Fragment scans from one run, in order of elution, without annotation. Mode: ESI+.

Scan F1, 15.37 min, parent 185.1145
(56.697, 1)
(63.777, 1)
(69.778, 1)
(75.151, 1)
(90.810, 1)
(92.405, 1)
(93.240, 1)
(113.139, 1)
(117.270, 1)
(176.916, 1)
(185.115, 100)

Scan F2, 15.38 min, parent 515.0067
(104.992, 100)
(186.995, 70)
(268.998, 4)

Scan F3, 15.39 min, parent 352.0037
(104.992, 100)
(105.996, 33)
(186.995, 7)
(187.999, 7)

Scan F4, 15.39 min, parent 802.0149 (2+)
(186.995, 68)
(268.998, 100)
(270.001, 3)
(351.001, 3)
(433.004, 6)

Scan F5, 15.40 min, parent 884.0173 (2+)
(186.995, 56)
(268.998, 100)
(270.001, 3)
(351.001, 4)
(433.004, 9)

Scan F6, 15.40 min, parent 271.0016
(104.992, 100)
(105.996, 11)
(106.996, 43)

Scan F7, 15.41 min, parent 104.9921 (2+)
(51.020, 69)
(53.182, 79)
(53.583, 69)
(54.431, 71)
(56.332, 81)
(63.791, 66)
(65.014, 80)
(71.840, 72)
(78.776, 100)
(85.528, 80)
(86.652, 76)
(89.820, 84)
(92.305, 86)
(96.100, 88)

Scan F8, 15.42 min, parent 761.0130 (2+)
(104.992, 58)
(186.995, 100)
(268.998, 42)

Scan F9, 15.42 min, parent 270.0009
(104.992, 100)
(105.996, 48)

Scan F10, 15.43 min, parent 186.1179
(72.887, 1)
(91.621, 1)
(91.623, 1)
(113.725, 1)
(120.894, 1)
(132.759, 1)
(163.760, 1)
(184.283, 1)
(186.118, 100)

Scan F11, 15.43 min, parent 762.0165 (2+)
(104.992, 67)
(105.996, 7)
(186.995, 100)
(187.999, 26)
(268.998, 37)
(270.001, 16)

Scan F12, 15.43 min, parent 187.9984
(104.992, 100)
(105.996, 97)

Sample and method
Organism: Mus musculus
Mass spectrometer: Thermo Exactive Plus Orbitrap
Genotype: wild type
Treatment: medium control (no LPS, complete medium)
Time: 9 h
Method: HILIC, positive mode
Material: bone marrow-derived macrophages
This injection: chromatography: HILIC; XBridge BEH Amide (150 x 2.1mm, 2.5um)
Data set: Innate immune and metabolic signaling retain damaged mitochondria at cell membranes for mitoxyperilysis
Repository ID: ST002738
